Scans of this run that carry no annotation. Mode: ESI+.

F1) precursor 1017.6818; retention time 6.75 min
522.3526 100
496.3351 71
544.3345 38
1017.6825 27
523.3557 26
104.1121 24
184.0732 18
497.3431 14
480.3371 10
524.3560 9

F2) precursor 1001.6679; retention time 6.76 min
522.3524 100
523.3560 34
480.3416 30
104.1104 13
544.3351 11
184.0733 8
481.3463 7
518.3220 7
524.3569 6
545.3397 4

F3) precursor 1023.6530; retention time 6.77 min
544.3360 100
104.1107 38
545.3380 28
522.3514 23
502.3221 22
546.3405 10
485.2654 8
496.3334 7
503.3314 7
523.3553 6

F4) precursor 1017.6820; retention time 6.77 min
522.3494 100
496.3368 71
104.1128 36
544.3316 35
184.0748 27
1017.6791 27
523.3522 25
480.3383 18
497.3333 17
518.3262 16

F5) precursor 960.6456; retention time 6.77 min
522.3540 100
480.3411 86
523.3555 31
104.1107 18
481.3450 18
339.2854 14
482.3539 13
184.0739 12
502.3230 10
544.3344 8

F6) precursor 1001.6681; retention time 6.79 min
522.3517 100
523.3577 34
544.3353 26
480.3391 25
104.1114 17
518.3179 10
481.3470 10
184.0738 7
482.3560 6
496.3414 6

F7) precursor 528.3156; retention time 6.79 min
104.1113 100
184.0757 35
186.0791 29
525.3625 21
240.0974 20
389.2998 18
504.3442 18
195.0051 17
339.2865 15
313.2737 12

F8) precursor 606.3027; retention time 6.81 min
104.1116 100
560.3029 30
184.0745 23
216.9791 17
475.2175 16
339.2186 15
445.1998 13
504.2749 12
463.2150 10
606.2996 10

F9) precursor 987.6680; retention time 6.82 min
522.3529 100
523.3565 34
544.3341 14
104.1113 13
184.0772 6
545.3398 5
524.3668 4
504.3409 3
522.2799 3
496.3454 3

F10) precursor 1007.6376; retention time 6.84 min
544.3370 100
545.3356 36
522.3569 35
104.1108 22
523.3595 12
184.0736 11
485.2546 9
546.3405 9
464.3074 8
486.2903 6

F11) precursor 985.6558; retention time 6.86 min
522.3536 100
523.3544 34
464.3116 10
104.1112 8
184.0752 7
518.3148 6
544.3344 5
508.3706 4
524.3568 4
496.3333 3

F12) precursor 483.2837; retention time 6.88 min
443.2512 100
313.2735 58
104.1112 18
480.3429 18
176.9949 16
459.2181 12
184.0732 12
314.2768 12
339.2825 11
425.2460 9

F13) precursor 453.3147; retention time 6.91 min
453.3152 100
115.0395 25
280.3025 9
361.2684 7
98.9876 3
149.0605 3
281.3018 3
155.0178 2
125.0028 2
337.1968 2

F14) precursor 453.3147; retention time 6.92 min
453.3151 100
115.0391 40
280.2991 12
361.2719 9
155.0111 9
298.3112 7
322.3165 6
184.0751 5
98.9911 4
105.1214 3

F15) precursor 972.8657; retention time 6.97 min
488.2511 100
464.3099 40
559.2895 36
317.1948 33
175.1220 31
356.1894 27
104.1115 24
431.2322 20
246.1523 18
489.2715 18

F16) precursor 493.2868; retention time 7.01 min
184.0736 100
104.1108 20
155.0124 8
478.3280 6
258.1112 6
353.2998 4
251.0301 3
339.2892 3
185.0802 3
240.0971 3

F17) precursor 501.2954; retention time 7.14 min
461.2612 100
341.3041 16
443.2516 13
462.2640 6
477.2235 4
495.2365 3
164.0107 3
195.0022 2
145.9994 2
120.9676 2

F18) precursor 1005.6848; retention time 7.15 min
482.3211 100
524.3684 70
184.0753 37
341.3022 36
526.2872 26
464.3116 20
525.3742 20
522.3518 20
483.3299 18
504.3077 11

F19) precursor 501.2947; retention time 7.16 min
461.2613 100
443.2528 17
341.3023 13
195.0031 8
462.2637 6
477.2301 5
164.0094 4
120.9682 3
145.9992 3
381.2970 3

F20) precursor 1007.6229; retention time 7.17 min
482.3212 100
524.3697 47
341.3053 33
483.3197 20
525.3744 19
464.3098 18
526.2890 16
184.0723 15
342.3049 10
421.2624 7

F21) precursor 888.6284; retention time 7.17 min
482.3217 100
341.3012 81
464.3087 36
483.3268 28
342.3087 23
429.2939 5
465.3258 5
371.2858 4
421.2667 4
504.3029 4

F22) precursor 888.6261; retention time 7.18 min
482.3253 100
341.3058 57
546.3502 34
464.3076 22
483.3301 22
104.1096 17
216.0654 16
487.2734 14
429.3064 13
547.3745 9

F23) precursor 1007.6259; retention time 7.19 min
524.3687 100
525.3720 30
546.3504 15
482.3220 14
184.0729 6
526.3752 6
104.1109 5
547.3508 3
341.2991 3
464.3160 3

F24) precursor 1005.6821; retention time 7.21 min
524.3685 100
525.3714 30
546.3510 12
104.1111 6
526.3747 5
184.0740 5
547.3500 2
506.3610 2
483.3284 1
482.3211 1

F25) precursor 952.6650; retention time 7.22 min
546.3494 100
104.1108 38
547.3568 27
487.2774 9
488.2790 7
524.3661 6
487.2399 6
547.3093 5
86.1030 5
548.3549 4

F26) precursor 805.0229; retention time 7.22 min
546.3486 100
104.1111 56
524.3691 35
547.3553 23
805.0325 12
525.3729 10
487.2798 7
543.3443 6
548.3588 4
506.3609 4

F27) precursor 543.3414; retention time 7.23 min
487.2762 100
104.1109 44
488.2804 8
543.3430 7
506.3586 5
341.3024 5
146.9839 4
86.1018 2
477.2253 2
513.8094 2

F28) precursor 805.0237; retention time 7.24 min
546.3494 100
104.1112 61
524.3697 61
525.3712 24
547.3541 21
184.0738 10
487.2699 5
506.3659 4
548.3661 3
543.3412 3

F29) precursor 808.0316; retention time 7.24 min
546.3502 100
524.3675 51
104.1111 47
547.3538 31
525.3706 23
487.2726 10
184.0773 5
548.3528 5
805.5327 4
805.0229 4

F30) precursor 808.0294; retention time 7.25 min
546.3480 100
524.3699 52
104.1117 43
525.3730 24
547.3550 23
184.0735 11
526.3555 6
487.2812 5
548.3646 5
805.5457 4

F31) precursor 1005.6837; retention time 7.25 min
524.3684 100
525.3731 30
546.3499 22
104.1126 9
482.3229 8
184.0754 7
547.3508 7
526.3779 7
341.2935 3
548.3488 3

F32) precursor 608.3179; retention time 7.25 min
104.1117 100
477.2312 27
216.9804 19
506.2887 16
478.2335 12
562.3140 11
608.3169 11
341.3016 11
198.9700 10
465.2336 10

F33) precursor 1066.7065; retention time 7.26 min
546.3505 100
524.3712 37
547.3524 17
525.3773 16
104.1098 10
526.3734 8
558.3466 5
972.3872 3
477.3817 3
570.2778 3

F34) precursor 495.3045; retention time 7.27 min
184.0754 100
155.0127 100
98.9888 63
104.1120 25
105.1147 9
449.2892 8
184.0484 8
313.2774 7
228.9765 6
125.0011 6

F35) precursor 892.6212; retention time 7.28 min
546.3475 100
547.3589 24
487.2777 21
104.1128 20
341.2983 5
548.3600 5
105.1122 4
548.2956 4
488.2728 4
485.2410 3

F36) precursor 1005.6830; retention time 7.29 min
524.3696 100
525.3734 28
546.3473 20
104.1121 19
482.3291 19
547.3536 13
184.0714 10
483.3291 8
341.3046 7
604.3032 6

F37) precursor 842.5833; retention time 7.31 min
546.3478 100
547.3552 41
104.1112 21
487.2838 21
341.3044 9
488.2776 8
548.3487 7
184.0709 7
105.1147 6
522.3531 5

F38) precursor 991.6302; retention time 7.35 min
524.3685 100
466.3271 75
525.3715 27
467.3331 20
526.3098 10
184.0735 8
546.3550 8
526.3718 7
104.1123 5
341.3022 5

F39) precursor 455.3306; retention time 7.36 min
455.3311 100
115.0409 60
363.2815 6
116.0420 4
190.9591 3
98.9822 2
364.2849 2
258.0898 1
93.0756 1
146.1241 1

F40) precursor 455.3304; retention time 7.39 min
455.3311 100
115.0402 34
363.2876 5
149.0125 2
93.0785 2
116.0434 2
172.9495 1
343.1971 1
177.0118 1
130.9997 1

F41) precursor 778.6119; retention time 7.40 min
455.3317 100
456.3336 25
184.0732 11
457.3421 3
399.2485 2
345.2374 2
115.0374 1

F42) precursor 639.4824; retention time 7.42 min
357.2310 100
339.2178 65
375.2394 54
358.2313 30
639.4885 17
376.2450 11
340.2246 10
359.2342 7
321.2135 6
322.2138 3

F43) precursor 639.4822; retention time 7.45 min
357.2296 100
339.2196 48
184.0764 17
375.2445 14
376.2505 10
358.2367 9
340.2345 8
105.0718 7
168.0291 7
339.0151 6

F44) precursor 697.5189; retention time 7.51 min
697.5232 100
169.0295 10
346.2735 6
261.1504 5
303.1649 4
161.1154 4
336.2054 4
507.2526 4
135.0063 4
369.1550 4

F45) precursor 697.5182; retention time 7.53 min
697.5214 100
184.0732 4
346.2693 3
130.1021 2
239.0898 2
695.3226 2
321.2374 2
186.0742 2
638.4672 2
469.2215 2

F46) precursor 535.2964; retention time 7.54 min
184.0740 100
104.1110 41
195.0044 35
269.0397 19
176.9905 19
535.2908 13
477.2302 12
342.3069 9
196.0055 8
204.9758 8

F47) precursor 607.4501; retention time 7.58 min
607.4503 100
337.2354 88
338.2348 28
214.1435 15
198.9808 9
447.2287 8
540.2930 7
323.1492 7
236.0024 7
469.2471 7

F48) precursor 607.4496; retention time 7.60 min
607.4517 100
337.2366 48
478.2211 9
338.2449 8
477.2269 7
291.1161 6
247.0184 6
250.1192 6
210.9702 5
104.1078 5

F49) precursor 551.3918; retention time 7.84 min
374.2568 100
374.7597 68
337.2055 63
184.0737 40
337.2681 26
393.2287 23
338.2057 17
263.2373 16
319.1902 16
207.9953 14

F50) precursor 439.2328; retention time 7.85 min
337.2050 100
319.1952 24
338.2076 17
355.2177 9
123.0460 7
98.9858 6
320.1924 6
355.1863 6
113.0052 5
155.0162 5

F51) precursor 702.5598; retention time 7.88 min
348.2849 100
377.2630 43
184.0744 29
347.1952 20
349.2888 18
378.2650 7
348.1990 5
379.2680 3
350.2908 2
349.2036 1

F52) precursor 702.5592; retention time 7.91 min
348.2849 100
184.0740 82
377.2636 51
349.2873 26
347.1938 22
378.2653 10
185.0752 5
348.2000 3
350.3042 2
165.1066 2

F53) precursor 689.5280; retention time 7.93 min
377.2634 100
335.2543 20
378.2657 16
379.2731 5
317.1749 4
336.2588 3
335.1669 2
184.0764 2
263.2333 2
331.2281 2

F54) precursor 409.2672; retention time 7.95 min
113.0040 100
169.0278 56
123.0459 35
124.0499 10
139.0196 9
335.1823 7
97.1095 4
94.9924 4
351.1708 4
199.1006 4

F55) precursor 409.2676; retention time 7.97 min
113.0021 100
169.0280 46
123.0461 19
335.1881 10
135.0035 6
184.0783 5
321.1578 5
94.9875 5
318.1862 5
170.0270 5

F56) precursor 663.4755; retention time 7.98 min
663.4818 100
349.2323 21
348.2905 20
337.2261 10
251.0455 7
159.1213 6
335.2119 5
213.1052 5
349.2919 5
335.2503 4

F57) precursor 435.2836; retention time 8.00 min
113.0029 100
169.0255 48
151.0773 29
170.0324 13
98.9905 11
123.0489 8
163.0769 8
152.0861 7
137.0641 7
157.1054 6

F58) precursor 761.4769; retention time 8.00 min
184.0746 100
761.4801 39
185.0766 7
303.1796 4
383.2063 3
169.0297 3
378.2696 3
403.2670 3
626.3019 3
322.2544 3

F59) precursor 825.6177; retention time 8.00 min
471.3427 100
472.3420 31
184.0745 10
470.3385 7
377.2593 5
431.2461 4
378.2667 4
473.3477 4
472.2999 4
473.2200 4

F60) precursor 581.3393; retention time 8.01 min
184.0743 100
339.2856 48
145.0876 45
340.2944 27
269.0169 18
146.0927 16
185.0766 13
104.1085 11
421.2158 9
159.1024 8

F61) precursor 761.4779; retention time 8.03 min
184.0728 100
761.4764 17
403.2803 4
185.0756 4
147.0476 4
377.2703 4
453.2286 4
467.2318 3
340.1134 2
323.2487 2

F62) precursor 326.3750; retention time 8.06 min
326.3770 100
186.2225 92
187.2254 12
184.2073 11
185.2117 2

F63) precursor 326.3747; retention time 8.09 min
326.3760 100
186.2222 65
187.2259 9
184.2067 7
185.2090 1

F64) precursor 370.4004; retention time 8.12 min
370.4036 100
230.2433 44
312.3619 27
212.2369 22
102.0968 18
309.2812 15
184.2126 11
313.3638 10
310.2757 9
95.0910 6

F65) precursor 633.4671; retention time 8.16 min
633.4676 100
337.2386 28
214.1396 12
335.2182 12
353.2234 9
373.2048 9
202.0049 7
519.1963 7
367.1869 7
306.1843 7

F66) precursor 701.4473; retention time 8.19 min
373.2091 100
184.0744 55
374.2110 22
375.2145 4
185.0764 3
371.1920 2
184.0418 2

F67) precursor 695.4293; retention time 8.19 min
367.1918 100
368.1996 27
363.2867 12
369.1953 7
385.2021 6
693.4901 5
386.2011 4
177.1258 3
364.2917 2
204.0432 2

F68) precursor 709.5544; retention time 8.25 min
353.2662 100
379.2784 77
380.2836 36
354.2674 25
184.0756 9
351.2220 7
350.2112 6
349.2105 6
123.0472 5
133.0890 4

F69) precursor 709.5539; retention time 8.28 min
353.2645 100
379.2799 94
349.2080 28
380.2809 28
350.2111 23
354.2662 20
351.2226 14
377.2686 12
381.2752 4
355.2736 3

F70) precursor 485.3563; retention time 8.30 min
485.3572 100
321.2756 22
313.2762 6
349.2037 5
483.3814 4
190.9820 4
103.0462 4
322.2838 3
155.0084 3
83.0884 3

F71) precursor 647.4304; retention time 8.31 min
343.1951 100
361.2042 55
362.2022 15
344.1889 11
351.2569 6
645.4472 6
295.1144 6
347.1938 6
321.1435 5
369.1877 5

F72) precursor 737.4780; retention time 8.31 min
379.2800 100
737.4775 31
380.2838 25
184.0735 12
377.2625 10
381.2887 7
343.1951 5
431.2613 5
432.2613 4
735.4711 4

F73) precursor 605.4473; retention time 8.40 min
325.2091 100
326.2113 23
184.0759 12
265.0458 6
337.2021 6
447.2288 6
603.4318 6
327.2166 6
135.1190 6
459.2395 5

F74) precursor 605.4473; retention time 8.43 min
325.2096 100
326.2124 14
184.0748 11
265.0405 8
269.0119 7
143.1108 6
81.0685 5
461.2492 4
603.3626 4
160.1115 4

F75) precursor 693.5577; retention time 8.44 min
337.2701 100
379.2798 65
338.2743 21
380.2829 14
325.2076 4
184.0724 4
691.4798 3
337.1705 3
303.2299 3
337.2126 3

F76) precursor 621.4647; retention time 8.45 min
621.4679 100
337.2318 51
338.2346 8
307.2233 6
540.0001 4
343.1900 2
308.2299 2
455.9846 2
340.2038 2
247.2118 2

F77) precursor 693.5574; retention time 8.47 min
337.2693 100
379.2777 52
338.2724 32
380.2801 22
303.2289 10
325.2067 7
147.0927 5
691.4626 5
339.2799 4
377.2569 4

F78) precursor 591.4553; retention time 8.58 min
591.4554 100
321.2401 17
293.2061 17
322.2455 5
294.2180 3
104.1111 3
151.1485 2
184.0639 2
589.4360 2
178.0896 2

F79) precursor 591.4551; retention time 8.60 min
591.4554 100
321.2395 29
293.2088 25
294.2087 7
322.2426 5
104.1157 4
184.0719 2
133.1067 2
101.0639 2
189.1600 2

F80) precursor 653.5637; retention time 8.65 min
337.2695 100
339.2839 75
338.2718 21
340.2874 15
335.2536 12
336.2577 4
341.2876 2
86.1012 2
650.4332 2
337.1657 2

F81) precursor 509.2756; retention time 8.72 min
509.2755 100
453.2136 28
283.2562 15
147.1193 10
190.9822 9
267.1229 9
98.9936 9
321.1297 7
170.9808 7
183.0450 7

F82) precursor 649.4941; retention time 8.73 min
647.4858 100
649.4937 58
337.2355 43
301.2061 32
646.4661 19
338.2386 17
351.2492 15
333.2402 12
333.2126 10
213.1257 8

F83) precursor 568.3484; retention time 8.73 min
509.2778 100
145.0898 45
511.2780 13
123.1190 11
109.1050 10
121.1040 10
510.2856 10
175.1485 9
253.2157 9
274.9796 8

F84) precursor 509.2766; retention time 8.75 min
509.2743 100
453.2101 15
109.1139 7
123.0477 7
256.2652 7
166.0924 6
507.2458 6
147.0452 6
465.2500 6
181.0790 5

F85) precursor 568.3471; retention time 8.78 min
509.2760 100
510.2756 29
511.2839 12
84.0853 10
211.0382 8
147.1237 8
175.1606 8
235.1019 7
453.2162 7
145.0850 6

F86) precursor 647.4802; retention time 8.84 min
337.2349 100
647.4794 38
333.2381 22
338.2399 17
645.4733 13
327.2260 10
334.2443 10
363.2897 9
644.4576 6
335.2318 6

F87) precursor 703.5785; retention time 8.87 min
363.2846 100
184.0756 70
365.3002 24
364.2894 22
366.3018 4
185.0770 2
364.2459 2
425.3267 2
183.1055 2
98.9838 2

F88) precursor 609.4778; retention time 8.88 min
327.2251 100
184.0751 36
328.2297 15
104.1127 4
367.3089 3
253.1402 3
141.0900 3
109.1071 3
207.1447 3
185.0726 2

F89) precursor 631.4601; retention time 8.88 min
327.2287 100
629.4638 13
328.2282 11
487.2630 6
265.0480 6
146.9836 6
329.2232 5
337.1600 5
124.1181 5
518.5367 4

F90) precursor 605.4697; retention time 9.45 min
605.4734 100
307.2221 47
321.2389 24
308.2288 6
322.2435 5
222.1219 2
135.0090 2
321.1706 2
309.1186 2
309.2197 2

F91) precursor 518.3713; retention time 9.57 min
361.1920 100
362.1926 44
417.2494 36
305.1274 33
418.2522 17
363.1979 8
249.0675 7
516.3683 7
193.0870 6
123.0823 6

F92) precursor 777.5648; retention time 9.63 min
184.0743 100
146.9843 32
177.1151 15
597.4802 13
721.4703 12
777.5589 9
147.1011 7
233.0797 6
360.2001 6
81.0767 5

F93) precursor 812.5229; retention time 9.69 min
184.0752 100
207.9990 12
146.9850 10
185.0795 6
164.0098 6
177.1122 5
812.5308 5
353.1958 4
810.6066 4
751.5160 4

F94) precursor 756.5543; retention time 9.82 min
184.0748 100
756.5586 47
185.0758 7
384.2076 2
117.0919 2
267.1183 2
226.9517 2
137.0557 2
184.0272 2
361.2775 1

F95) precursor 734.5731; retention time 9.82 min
554.5100 100
282.2783 75
184.0751 46
264.2669 30
572.5216 28
555.5180 24
536.4989 24
300.2903 21
272.2565 19
573.5239 17

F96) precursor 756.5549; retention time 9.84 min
184.0744 100
756.5564 53
185.0825 2
481.2628 2
226.9518 2
573.4664 1
146.9834 1
239.1023 1
235.1343 1
89.0639 1

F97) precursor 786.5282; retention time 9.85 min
184.0730 100
784.5731 11
603.5409 8
649.5078 7
783.5491 6
186.0788 6
185.0791 6
232.9163 5
124.0876 5
101.0643 4

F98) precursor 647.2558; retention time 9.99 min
232.9080 100
164.9233 24
142.9411 19
645.4647 13
479.2441 11
511.2862 10
645.5285 9
270.9735 8
644.4252 8
135.0062 8

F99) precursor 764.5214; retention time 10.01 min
184.0754 100
164.0098 16
623.4999 13
624.5078 10
625.5091 9
117.1000 9
185.0757 8
133.0853 8
135.0093 8
209.1122 6

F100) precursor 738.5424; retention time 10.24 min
738.5496 100
184.0736 17
270.9709 13
279.1221 8
193.0845 8
175.0322 7
597.4753 6
175.1484 6
313.2766 6
183.0714 6

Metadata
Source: Mus musculus
Acquired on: maXis 4G
Preparation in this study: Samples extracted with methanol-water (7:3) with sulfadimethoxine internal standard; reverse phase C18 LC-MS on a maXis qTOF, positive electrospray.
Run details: material: caecum; extract: methanol-water (7:3); treatment: PLT bile acid gavage
Data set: Bile acids gavage experiment
Repository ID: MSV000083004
